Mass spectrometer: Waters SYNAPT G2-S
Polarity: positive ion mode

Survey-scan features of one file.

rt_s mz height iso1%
18 717.5172 5.5e2 -
23 719.5238 3.7e2 -
23 389.1921 3.6e2 -
27 844.6717 7.7e2 -
27 473.3194 5.9e2 -
27 776.5715 5.7e2 -
27 470.5774 3.7e2 -
32 813.6213 1.0e3 -
32 830.6772 5.6e2 -
32 287.1256 4.7e2 -
35 815.6208 7.1e2 -
35 225.1978 4.4e2 -
35 561.3679 4.0e2 -
35 556.4393 3.1e2 -
39 789.6330 7.4e2 -
39 415.2513 6.6e2 -
39 786.5915 6.5e2 -
39 818.6550 4.6e2 -
39 761.5768 4.5e2 -
39 441.2929 4.3e2 -
39 432.2796 4.2e2 -
44 722.5168 1.1e3 -
44 517.3467 5.2e2 -
44 844.6958 5.0e2 -
44 226.1459 3.9e2 -
44 374.6535 3.7e2 -
47 782.1547 8.7e2 -
47 832.6782 7.2e2 -
47 520.3308 5.8e2 -
47 828.6505 5.4e2 -
47 732.5365 4.6e2 -
47 322.7123 4.3e2 -
47 315.1781 4.1e2 -
52 102.9681 5.3e2 -
52 759.5570 4.8e2 -
52 746.5544 4.3e2 -
52 223.0636 3.7e2 -
52 153.0899 3.1e2 -
55 539.1656 5.3e2 -
55 745.5400 4.5e2 -
